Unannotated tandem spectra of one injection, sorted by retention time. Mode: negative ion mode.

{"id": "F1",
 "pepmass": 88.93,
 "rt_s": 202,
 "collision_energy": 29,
 "ms2": [[87.82, 13], [88.88, 100]]}

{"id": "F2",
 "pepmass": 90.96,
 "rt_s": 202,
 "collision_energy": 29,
 "ms2": [[59.92, 1], [90.68, 100]]}

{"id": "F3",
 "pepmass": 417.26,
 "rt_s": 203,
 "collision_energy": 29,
 "ms2": [[124.97, 11], [168.95, 4], [172.92, 83], [174.06, 8], [186.99, 100], [187.98, 5], [247.13, 96], [248.24, 10], [261.12, 69], [262.17, 9], [372.35, 4], [399.25, 6], [400.12, 5], [402.64, 5]]}

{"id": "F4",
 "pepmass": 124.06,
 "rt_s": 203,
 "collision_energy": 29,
 "ms2": [[59.66, 7], [61.18, 8], [61.80, 100], [79.45, 77], [91.91, 7], [92.81, 5], [103.91, 13], [104.81, 19], [123.96, 46]]}

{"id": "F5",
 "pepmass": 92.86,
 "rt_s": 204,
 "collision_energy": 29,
 "ms2": [[61.96, 1], [72.88, 1], [89.98, 1], [92.79, 100]]}

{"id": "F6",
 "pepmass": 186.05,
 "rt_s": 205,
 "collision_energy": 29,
 "ms2": [[90.81, 16], [92.00, 27], [92.87, 22], [115.99, 11], [116.85, 12], [121.95, 11], [122.81, 19], [123.99, 42], [124.90, 36], [141.04, 31], [145.96, 15], [146.83, 39], [148.02, 31], [154.16, 11], [166.14, 38], [166.87, 100], [167.94, 47], [186.03, 9]]}

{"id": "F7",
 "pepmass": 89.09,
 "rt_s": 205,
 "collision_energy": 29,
 "ms2": [[75.93, 1], [85.90, 1], [88.77, 100]]}

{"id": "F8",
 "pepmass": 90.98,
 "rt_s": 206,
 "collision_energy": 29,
 "ms2": [[76.90, 1], [90.71, 100]]}

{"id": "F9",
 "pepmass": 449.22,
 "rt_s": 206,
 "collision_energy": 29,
 "ms2": [[238.97, 22], [240.92, 100], [242.05, 5], [256.98, 78], [257.98, 6]]}

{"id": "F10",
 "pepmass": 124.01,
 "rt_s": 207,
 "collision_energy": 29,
 "ms2": [[61.19, 10], [61.80, 100], [78.90, 12], [79.57, 54], [90.78, 5], [91.71, 6], [103.72, 8], [104.85, 16], [105.89, 4], [123.80, 30]]}

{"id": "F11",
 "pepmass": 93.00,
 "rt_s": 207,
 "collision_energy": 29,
 "ms2": [[71.99, 1], [72.93, 1], [73.89, 1], [92.83, 100]]}

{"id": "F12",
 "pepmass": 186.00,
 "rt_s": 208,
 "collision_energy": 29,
 "ms2": [[90.80, 29], [91.89, 22], [92.88, 33], [115.92, 10], [117.00, 10], [122.82, 22], [123.82, 37], [124.95, 52], [140.99, 28], [145.87, 11], [147.05, 47], [148.02, 34], [149.00, 10], [153.97, 10], [154.91, 10], [165.94, 29], [166.97, 100], [168.04, 43]]}

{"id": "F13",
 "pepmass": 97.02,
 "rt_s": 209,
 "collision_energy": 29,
 "ms2": [[52.77, 4], [96.73, 100]]}

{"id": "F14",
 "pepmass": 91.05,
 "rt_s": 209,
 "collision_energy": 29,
 "ms2": [[89.07, 100]]}

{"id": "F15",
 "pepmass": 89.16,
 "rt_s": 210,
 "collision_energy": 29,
 "ms2": [[87.66, 6], [88.69, 100]]}

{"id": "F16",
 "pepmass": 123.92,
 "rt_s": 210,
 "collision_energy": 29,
 "ms2": [[61.80, 100], [79.49, 79], [91.83, 5], [92.88, 4], [103.69, 9], [104.92, 25], [123.86, 59]]}

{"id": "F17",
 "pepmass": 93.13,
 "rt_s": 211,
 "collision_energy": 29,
 "ms2": [[92.73, 100]]}

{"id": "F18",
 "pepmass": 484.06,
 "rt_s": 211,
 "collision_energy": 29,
 "ms2": [[350.16, 4], [364.00, 5], [365.99, 100], [367.14, 15], [376.11, 4], [394.12, 27], [406.16, 7], [466.13, 87], [467.13, 18]]}

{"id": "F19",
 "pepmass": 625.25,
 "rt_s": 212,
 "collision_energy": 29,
 "ms2": [[397.05, 24], [607.19, 100]]}

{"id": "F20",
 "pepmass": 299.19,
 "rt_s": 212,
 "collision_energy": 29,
 "ms2": [[96.78, 10], [139.09, 10], [142.97, 28], [148.96, 22], [155.07, 14], [165.07, 19], [181.02, 27], [183.02, 74], [184.10, 8], [192.95, 15], [199.15, 10], [201.08, 100], [202.20, 10], [211.02, 16], [219.14, 28], [263.12, 59], [264.30, 12], [281.11, 43]]}

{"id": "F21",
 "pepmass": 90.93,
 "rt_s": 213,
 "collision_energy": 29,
 "ms2": [[60.90, 1], [70.98, 1], [71.96, 1], [90.82, 100]]}

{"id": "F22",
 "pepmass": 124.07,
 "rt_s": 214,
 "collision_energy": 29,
 "ms2": [[59.83, 6], [61.62, 100], [79.54, 70], [91.92, 8], [92.73, 5], [103.69, 13], [104.86, 15], [123.84, 42]]}

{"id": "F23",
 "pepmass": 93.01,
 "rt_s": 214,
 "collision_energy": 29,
 "ms2": [[60.94, 1], [72.91, 1], [92.79, 100]]}

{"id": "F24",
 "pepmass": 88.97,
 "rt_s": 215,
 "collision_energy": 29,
 "ms2": [[74.89, 1], [88.77, 100]]}

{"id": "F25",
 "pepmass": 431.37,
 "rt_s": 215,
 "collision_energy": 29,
 "ms2": [[124.95, 5], [187.00, 91], [187.98, 7], [261.10, 100], [262.11, 12]]}

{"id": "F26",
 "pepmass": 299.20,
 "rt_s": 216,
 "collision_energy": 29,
 "ms2": [[96.77, 5], [124.92, 8], [142.88, 100], [148.99, 7], [155.01, 19], [164.92, 8], [173.10, 6], [181.15, 8], [183.04, 21], [193.15, 6], [201.09, 26], [211.08, 11], [219.06, 17], [241.11, 7], [263.11, 50], [264.17, 6], [281.07, 36], [282.21, 10]]}

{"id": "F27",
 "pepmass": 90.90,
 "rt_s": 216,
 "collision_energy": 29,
 "ms2": [[60.91, 1], [70.89, 1], [71.94, 1], [76.89, 1], [88.98, 1], [90.74, 100]]}

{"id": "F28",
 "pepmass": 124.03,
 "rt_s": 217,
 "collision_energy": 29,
 "ms2": [[61.79, 100], [79.70, 69], [90.71, 8], [91.75, 6], [103.87, 10], [104.89, 21], [123.77, 40]]}

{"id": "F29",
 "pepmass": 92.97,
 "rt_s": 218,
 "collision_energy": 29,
 "ms2": [[72.90, 1], [92.67, 100]]}

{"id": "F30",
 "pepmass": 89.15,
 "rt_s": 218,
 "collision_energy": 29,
 "ms2": [[74.87, 100]]}

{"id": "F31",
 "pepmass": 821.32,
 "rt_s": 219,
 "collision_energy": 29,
 "ms2": [[666.33, 5], [698.26, 100], [789.35, 17], [803.28, 7]]}

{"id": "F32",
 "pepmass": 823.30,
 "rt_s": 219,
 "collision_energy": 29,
 "ms2": [[698.47, 100], [699.31, 32], [789.33, 7], [803.28, 5]]}

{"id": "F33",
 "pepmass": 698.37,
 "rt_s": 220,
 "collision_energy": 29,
 "ms2": [[666.27, 100], [667.27, 97]]}

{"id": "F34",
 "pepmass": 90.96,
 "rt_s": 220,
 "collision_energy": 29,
 "ms2": [[72.91, 1], [75.90, 1], [90.76, 100]]}

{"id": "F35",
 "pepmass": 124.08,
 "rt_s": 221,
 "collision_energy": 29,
 "ms2": [[59.94, 4], [61.70, 100], [79.74, 82], [90.77, 11], [91.91, 7], [103.87, 12], [104.97, 28], [105.88, 6], [123.78, 43]]}

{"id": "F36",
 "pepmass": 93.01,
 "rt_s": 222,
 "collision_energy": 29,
 "ms2": [[59.95, 1], [72.93, 1], [73.92, 1], [92.79, 100]]}

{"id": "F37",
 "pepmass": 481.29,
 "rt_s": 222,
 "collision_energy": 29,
 "ms2": [[172.91, 7], [449.19, 100], [450.32, 23]]}

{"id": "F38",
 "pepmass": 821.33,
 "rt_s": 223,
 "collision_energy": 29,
 "ms2": [[656.19, 4], [666.36, 5], [698.41, 100], [699.38, 14], [771.52, 5], [789.36, 4], [803.29, 32], [804.31, 6]]}

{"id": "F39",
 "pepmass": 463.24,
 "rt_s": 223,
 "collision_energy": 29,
 "ms2": [[209.00, 39], [253.08, 5], [445.17, 100]]}

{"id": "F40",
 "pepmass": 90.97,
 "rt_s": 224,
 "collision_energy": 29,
 "ms2": [[75.89, 1], [89.00, 1], [90.79, 100]]}

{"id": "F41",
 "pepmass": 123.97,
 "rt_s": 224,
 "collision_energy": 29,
 "ms2": [[61.73, 100], [79.65, 76], [91.74, 7], [103.81, 7], [104.84, 28], [105.81, 5], [123.90, 44]]}

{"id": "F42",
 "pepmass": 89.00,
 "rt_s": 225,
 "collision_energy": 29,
 "ms2": [[74.90, 100]]}

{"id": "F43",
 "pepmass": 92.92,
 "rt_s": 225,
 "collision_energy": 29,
 "ms2": [[73.89, 1], [92.76, 100]]}

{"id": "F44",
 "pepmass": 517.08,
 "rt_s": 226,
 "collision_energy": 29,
 "ms2": [[191.06, 5], [214.97, 9], [337.11, 49], [351.10, 100], [352.16, 9]]}

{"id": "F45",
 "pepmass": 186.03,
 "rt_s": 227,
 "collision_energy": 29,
 "ms2": [[90.82, 9], [91.85, 13], [92.79, 20], [115.89, 11], [116.98, 12], [121.90, 13], [122.73, 13], [123.94, 31], [124.93, 35], [140.02, 8], [140.93, 13], [146.09, 13], [146.93, 28], [147.82, 37], [154.98, 14], [166.04, 33], [166.90, 100], [168.11, 32]]}

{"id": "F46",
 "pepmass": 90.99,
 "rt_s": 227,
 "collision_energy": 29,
 "ms2": [[58.89, 1], [72.93, 1], [76.89, 1], [90.79, 100]]}

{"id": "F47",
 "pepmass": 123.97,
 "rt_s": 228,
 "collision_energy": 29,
 "ms2": [[61.69, 100], [79.58, 73], [90.65, 5], [92.85, 4], [103.74, 10], [104.79, 35], [123.89, 41]]}

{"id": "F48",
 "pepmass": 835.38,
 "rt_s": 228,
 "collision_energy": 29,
 "ms2": [[771.45, 18], [803.43, 100], [804.40, 12]]}

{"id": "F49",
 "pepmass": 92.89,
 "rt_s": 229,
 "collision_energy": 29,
 "ms2": [[71.97, 1], [72.94, 1], [73.93, 1], [92.75, 100]]}

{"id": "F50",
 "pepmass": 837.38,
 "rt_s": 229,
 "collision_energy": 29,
 "ms2": [[771.43, 13], [772.43, 7], [803.51, 100], [804.38, 38], [805.36, 10]]}

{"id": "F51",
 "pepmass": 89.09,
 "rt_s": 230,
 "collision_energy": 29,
 "ms2": [[87.84, 10], [88.72, 100]]}

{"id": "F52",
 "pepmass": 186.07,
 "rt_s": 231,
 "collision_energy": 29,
 "ms2": [[90.72, 12], [91.84, 28], [92.81, 20], [110.52, 12], [115.76, 12], [116.88, 17], [121.98, 13], [123.06, 15], [123.99, 33], [125.00, 25], [140.51, 29], [145.92, 12], [147.01, 42], [148.00, 31], [149.05, 17], [165.84, 34], [167.01, 100], [167.96, 34]]}

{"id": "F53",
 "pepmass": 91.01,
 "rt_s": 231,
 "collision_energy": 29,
 "ms2": [[90.02, 16], [90.70, 100]]}

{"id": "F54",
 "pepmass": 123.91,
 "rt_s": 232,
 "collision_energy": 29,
 "ms2": [[61.67, 100], [78.76, 8], [79.79, 67], [90.74, 6], [91.88, 11], [92.87, 5], [104.03, 11], [104.99, 24], [105.89, 6], [123.82, 62]]}

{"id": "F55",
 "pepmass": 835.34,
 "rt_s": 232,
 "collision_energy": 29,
 "ms2": [[712.30, 5], [727.27, 5], [771.50, 31], [772.45, 10], [803.27, 100], [804.42, 25]]}

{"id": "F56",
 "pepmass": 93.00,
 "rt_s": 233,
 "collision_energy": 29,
 "ms2": [[59.95, 1], [73.91, 1], [92.77, 100]]}

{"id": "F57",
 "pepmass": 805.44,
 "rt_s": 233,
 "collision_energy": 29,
 "ms2": [[650.34, 5], [682.38, 7], [729.40, 16], [730.46, 5], [773.43, 100], [774.40, 40]]}

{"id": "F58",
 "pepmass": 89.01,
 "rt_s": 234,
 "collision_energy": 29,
 "ms2": [[87.68, 10], [88.73, 100]]}

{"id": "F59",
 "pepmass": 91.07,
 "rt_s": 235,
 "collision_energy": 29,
 "ms2": [[70.95, 1], [72.08, 1], [72.88, 1], [88.90, 1], [90.69, 100]]}

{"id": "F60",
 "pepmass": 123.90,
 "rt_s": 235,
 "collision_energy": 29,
 "ms2": [[59.86, 10], [61.64, 100], [79.63, 90], [91.87, 10], [103.87, 7], [104.86, 15], [123.92, 48]]}

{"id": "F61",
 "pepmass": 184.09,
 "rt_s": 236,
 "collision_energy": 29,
 "ms2": [[88.87, 60], [90.91, 27], [91.91, 20], [115.98, 12], [119.78, 23], [120.80, 27], [139.07, 29], [140.20, 12], [140.94, 20], [144.88, 17], [146.03, 31], [146.99, 26], [153.46, 12], [154.82, 28], [156.02, 15], [165.09, 76], [165.98, 100], [167.03, 14]]}

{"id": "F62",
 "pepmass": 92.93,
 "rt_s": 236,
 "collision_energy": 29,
 "ms2": [[73.89, 1], [92.76, 100]]}

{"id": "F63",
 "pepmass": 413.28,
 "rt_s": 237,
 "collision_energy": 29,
 "ms2": [[240.95, 100], [242.07, 6]]}

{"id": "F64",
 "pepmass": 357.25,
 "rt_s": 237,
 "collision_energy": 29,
 "ms2": [[237.10, 4], [240.93, 100], [241.87, 6]]}

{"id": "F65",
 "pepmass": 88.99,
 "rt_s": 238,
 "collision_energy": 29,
 "ms2": [[70.91, 1], [88.70, 100]]}

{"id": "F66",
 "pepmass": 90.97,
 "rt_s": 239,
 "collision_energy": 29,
 "ms2": [[70.91, 1], [90.77, 100]]}

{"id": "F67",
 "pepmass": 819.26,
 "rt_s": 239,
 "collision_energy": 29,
 "ms2": [[301.14, 11], [337.15, 5], [517.23, 100], [518.31, 10], [696.24, 9], [697.41, 9], [775.31, 14], [776.42, 4], [787.34, 26], [788.28, 5]]}

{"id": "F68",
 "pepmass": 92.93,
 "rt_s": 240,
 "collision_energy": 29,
 "ms2": [[73.92, 1], [92.83, 100]]}

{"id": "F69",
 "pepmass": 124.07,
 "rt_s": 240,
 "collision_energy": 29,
 "ms2": [[59.82, 4], [61.81, 100], [78.74, 5], [79.65, 59], [90.61, 5], [96.83, 4], [103.86, 7], [104.81, 23], [123.88, 73]]}

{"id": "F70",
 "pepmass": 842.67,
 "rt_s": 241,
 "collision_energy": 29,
 "ms2": [[674.42, 24], [685.52, 23], [718.38, 42], [719.33, 16], [720.42, 21], [748.91, 40], [755.49, 24], [767.52, 17], [769.44, 36], [782.33, 17], [802.10, 30], [809.41, 100], [810.63, 60], [811.43, 53], [814.21, 16], [815.73, 22], [825.26, 89], [827.37, 24]]}

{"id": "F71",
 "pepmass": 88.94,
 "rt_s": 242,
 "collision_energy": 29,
 "ms2": [[87.96, 14], [88.85, 100]]}

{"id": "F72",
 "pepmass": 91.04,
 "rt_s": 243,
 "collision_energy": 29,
 "ms2": [[76.97, 1], [90.70, 100]]}

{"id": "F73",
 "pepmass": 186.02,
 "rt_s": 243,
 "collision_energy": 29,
 "ms2": [[90.75, 16], [91.86, 25], [92.96, 15], [115.87, 10], [122.12, 11], [122.89, 15], [123.75, 30], [124.86, 30], [140.97, 20], [145.69, 15], [146.90, 39], [147.82, 38], [148.99, 16], [155.06, 11], [165.16, 11], [165.99, 32], [166.99, 100], [167.93, 35]]}

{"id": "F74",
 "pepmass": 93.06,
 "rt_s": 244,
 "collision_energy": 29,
 "ms2": [[61.90, 1], [89.04, 1], [92.79, 100]]}

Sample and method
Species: Nicotiana tabacum
Preparation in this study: Lyophilized leaf (6 mg) extracted in methanol with recovery standards on a MicroLab STAR system; split for LC and GC. LC-MS on Thermo LTQ in positive and negative ion modes.
This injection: strain: White Burley; method: LC-MS negative ion mode, Thermo LTQ; material: leaf
Study: M-CMV infected Nicotiana tabacum
Repository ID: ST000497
